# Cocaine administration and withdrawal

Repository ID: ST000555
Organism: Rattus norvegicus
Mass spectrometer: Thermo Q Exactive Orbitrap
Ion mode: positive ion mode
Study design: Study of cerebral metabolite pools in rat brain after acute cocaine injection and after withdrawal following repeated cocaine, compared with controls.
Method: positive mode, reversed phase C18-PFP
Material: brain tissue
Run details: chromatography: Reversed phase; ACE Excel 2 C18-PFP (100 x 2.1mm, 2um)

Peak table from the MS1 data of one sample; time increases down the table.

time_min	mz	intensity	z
5.84	677.5	2.8e4	-
5.84	358.3	2.8e4	-
5.84	579.3	2.7e4	-
5.84	384.2	2.6e4	-
5.85	167.1	1.2e5	1
5.85	633.3	1.2e5	1
5.85	602.3	1.0e5	1
5.85	607.6	8.8e4	-
5.85	599.6	8.3e4	1
5.85	874.6	5.9e4	-
5.85	875.7	5.8e4	-
5.85	619.5	5.1e4	-
5.85	642.0	4.9e4	1
5.85	635.4	4.8e4	-
5.85	581.6	4.7e4	-
5.85	663.3	4.6e4	-
5.85	461.4	4.6e4	-
5.85	557.1	4.5e4	-
5.85	365.2	4.4e4	-
5.85	605.5	4.2e4	-
5.85	671.5	4.1e4	-
5.85	908.0	4.1e4	-
5.85	385.1	4.1e4	-
5.85	909.9	4.0e4	1
5.85	640.3	3.9e4	-
5.85	306.3	3.8e4	-
5.85	284.3	3.7e4	-
5.85	628.5	3.6e4	-
5.85	339.3	3.6e4	-
5.85	408.3	3.5e4	-
5.85	794.1	3.5e4	-
5.85	657.4	3.5e4	1
5.85	592.4	3.4e4	-
5.85	638.3	3.4e4	-
5.85	552.4	3.3e4	-
5.85	675.6	3.3e4	-
5.85	464.8	3.3e4	-
5.85	588.7	3.2e4	-
5.85	883.9	3.2e4	-
5.85	409.2	3.1e4	-
5.85	776.5	3.0e4	-
5.85	447.3	3.0e4	-
5.85	877.5	3.0e4	-
5.85	830.5	2.9e4	1
5.85	463.3	2.9e4	-
5.85	903.8	2.9e4	-
5.85	923.6	2.7e4	-
5.85	687.7	2.7e4	-
5.85	888.5	2.6e4	-
5.85	556.2	2.6e4	-
5.85	698.5	2.6e4	-
5.86	405.5	4.7e4	-
5.86	374.1	3.9e4	-
5.86	355.4	3.7e4	-
5.86	736.5	3.5e4	-
5.86	645.5	2.9e4	-
5.87	356.2	6.3e4	-
5.87	583.3	2.9e4	-
5.87	879.6	8.1e4	-
5.87	758.5	4.7e4	1
5.87	876.6	4.0e4	-
5.87	616.9	3.0e4	-
5.87	472.3	2.8e4	-
5.88	780.5	6.7e4	1
5.88	621.4	6.4e4	1
5.88	905.7	5.9e4	-
5.88	370.5	5.5e4	-
5.88	373.1	4.2e4	-
5.88	631.5	3.9e4	-
5.88	369.2	3.8e4	-
5.88	590.7	3.6e4	-
5.88	888.9	3.3e4	1
5.88	401.4	3.3e4	-
5.88	804.6	3.2e4	1
5.88	642.5	3.1e4	-
5.88	367.4	3.0e4	-
5.88	525.4	2.8e4	-
5.88	565.5	2.7e4	-
5.89	837.6	7.1e4	1
5.89	619.3	6.9e4	1
5.89	591.3	5.0e4	-
5.89	802.9	4.0e4	-
5.89	400.3	3.4e4	-
5.89	907.1	3.3e4	-
5.89	478.5	3.2e4	-
5.89	728.5	3.0e4	-
5.89	505.2	2.9e4	-
5.89	584.3	2.8e4	-
5.89	609.4	9.6e4	-
5.89	632.2	7.2e4	-
5.89	918.6	5.1e4	-
5.89	933.8	5.0e4	-
5.89	492.5	4.4e4	-
5.89	880.6	3.6e4	-
5.89	685.4	3.5e4	-
5.89	971.7	3.5e4	1
5.89	756.9	3.5e4	-
5.89	353.3	3.2e4	-
5.89	696.5	3.1e4	-
5.89	399.3	3.1e4	-
5.89	487.4	2.9e4	-
5.89	625.4	2.9e4	-
5.89	726.4	2.8e4	-
5.89	210.2	2.7e4	-
5.90	610.3	1.0e5	-
5.90	390.4	6.6e4	-
5.90	865.2	2.8e4	-
5.91	256.2	4.2e4	-
5.91	750.7	4.0e4	-
5.91	582.1	2.9e4	-
5.92	737.8	6.7e4	-
5.92	387.3	4.8e4	-
5.92	288.3	4.6e4	-
5.92	96.3	3.0e4	-
5.93	282.6	5.7e4	-
5.93	876.4	3.5e4	-
5.96	101.2	1.0e5	-
5.96	104.9	6.0e4	-
5.97	184.5	4.1e4	-
5.98	800.0	7.8e4	-
5.98	864.8	5.3e4	1
5.98	877.7	4.2e4	-
5.98	456.1	4.1e4	-
5.98	635.0	4.0e4	-
5.98	468.0	3.8e4	-
5.98	511.9	3.3e4	-
5.98	712.1	3.2e4	-
5.98	842.7	3.1e4	-
5.98	770.0	2.9e4	-
5.98	409.1	1.1e5	-
5.98	825.6	9.9e4	-
5.98	881.8	7.8e4	-
5.98	681.1	6.5e4	1
5.98	496.9	6.4e4	-
5.98	994.0	5.8e4	-
5.98	429.4	5.0e4	-
5.98	890.2	4.7e4	-
5.98	887.5	4.7e4	-
5.98	494.4	4.2e4	-
5.98	679.0	4.1e4	-
5.98	822.6	4.0e4	-
5.98	738.8	3.9e4	-
5.98	414.1	3.8e4	-
5.98	876.9	3.6e4	-
5.98	984.5	3.4e4	-
5.98	989.3	3.2e4	-
5.98	770.4	3.2e4	-
5.98	849.3	3.1e4	-
5.98	786.1	2.8e4	-
5.98	913.9	2.8e4	1
5.98	727.5	2.7e4	-
5.99	611.4	9.4e4	-
5.99	884.4	8.8e4	1
5.99	871.6	8.7e4	-
5.99	742.4	8.7e4	1
5.99	696.2	7.1e4	-
5.99	790.4	6.8e4	-
5.99	961.3	6.4e4	-
5.99	798.5	5.9e4	-
5.99	893.0	5.9e4	-
5.99	440.2	5.8e4	1
5.99	916.6	5.8e4	1
5.99	973.3	5.6e4	1
5.99	888.6	5.6e4	1
5.99	915.7	5.5e4	-
5.99	839.7	5.5e4	1
5.99	663.4	5.3e4	1
5.99	857.2	5.3e4	-
5.99	953.8	4.9e4	-
5.99	710.4	4.7e4	-
5.99	829.5	4.5e4	1
5.99	904.6	4.1e4	-
5.99	712.6	4.0e4	-
5.99	788.5	3.8e4	-
5.99	874.7	3.7e4	-
5.99	530.9	3.7e4	-
5.99	863.8	3.5e4	-
5.99	848.1	3.4e4	-
5.99	542.3	3.2e4	-
5.99	430.1	3.2e4	-
5.99	940.8	3.1e4	-
5.99	725.4	3.1e4	-
5.99	438.9	3.0e4	-
5.99	895.0	2.9e4	-
5.99	667.4	2.9e4	-
5.99	983.6	2.8e4	-
6.00	694.3	1.2e5	1
6.00	832.9	1.2e5	-
6.00	636.8	1.1e5	-
6.00	508.3	1.1e5	-
6.00	638.2	1.1e5	1
6.00	510.3	7.9e4	-
6.00	408.4	6.5e4	-
6.00	535.6	5.5e4	-
6.00	533.5	5.5e4	-
6.00	422.2	5.4e4	-
6.00	786.9	5.4e4	-
6.00	524.2	5.2e4	-
6.00	892.1	4.9e4	-
6.00	485.3	4.9e4	1
